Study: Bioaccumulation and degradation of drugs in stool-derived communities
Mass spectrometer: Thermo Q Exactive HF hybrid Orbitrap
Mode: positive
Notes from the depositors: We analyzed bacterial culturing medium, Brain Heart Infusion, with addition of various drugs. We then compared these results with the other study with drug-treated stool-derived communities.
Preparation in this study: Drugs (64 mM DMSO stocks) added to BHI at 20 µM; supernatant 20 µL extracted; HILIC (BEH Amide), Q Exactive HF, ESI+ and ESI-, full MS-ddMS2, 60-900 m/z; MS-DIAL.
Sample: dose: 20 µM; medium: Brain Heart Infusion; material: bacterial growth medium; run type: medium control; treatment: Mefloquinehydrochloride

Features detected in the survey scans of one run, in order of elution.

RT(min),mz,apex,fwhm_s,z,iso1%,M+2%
1.06,805.3721,1.3e6,6,1,46,-
1.06,217.1336,3.6e5,10,-,-,-
1.06,309.0647,3.3e5,5,-,-,-
1.07,74.0969,4.5e6,6,-,-,-
1.07,246.0908,3.7e6,8,-,-,-
1.07,229.1333,2.8e6,15,-,-,-
1.07,592.2356,1.2e6,5,1,34,-
1.07,363.0751,1.0e6,5,1,19,23
1.07,440.2140,7.8e5,7,-,-,-
1.07,281.0220,4.8e5,5,-,-,-
1.07,576.2405,4.6e5,4,-,-,-
1.07,89.1158,3.6e5,16,-,-,-
1.07,322.0485,3.9e6,5,1,15,-
1.07,163.1230,3.0e6,9,1,12,-
1.07,453.1981,2.3e6,4,1,19,-
1.07,507.1175,1.6e6,3,1,25,-
1.07,708.3191,1.6e6,7,-,-,-
1.07,379.2542,1.0e6,11,-,-,-
1.07,605.2170,7.4e5,2,-,-,-
1.07,720.3190,6.6e5,4,-,-,-
1.07,625.2267,6.1e5,4,-,-,-
1.07,151.0808,3.5e5,8,-,-,-
1.07,359.0365,3.3e5,6,-,-,-
1.09,604.2355,3.1e6,4,1,25,-
1.09,356.0363,7.0e5,5,-,-,-
1.09,541.1053,6.9e5,3,-,-,-
1.09,229.0642,5.9e5,7,-,-,-
1.09,158.1289,4.3e5,8,-,-,-
1.09,261.0904,2.2e6,6,1,14,-
1.09,473.2605,4.4e5,13,-,-,-
1.09,230.1371,4.3e5,13,-,-,-
1.10,186.1237,1.3e6,7,1,18,-
1.10,243.1484,6.5e5,6,-,-,-
1.10,509.1331,5.3e5,4,-,-,-
1.10,167.1008,3.8e5,2,-,-,-
1.11,438.1984,1.6e6,4,1,23,-
1.11,526.1056,5.4e5,5,1,35,-
1.11,249.0845,4.1e5,5,-,-,-
1.11,648.3272,3.6e5,10,-,-,-
1.11,173.1074,3.4e5,12,-,-,-
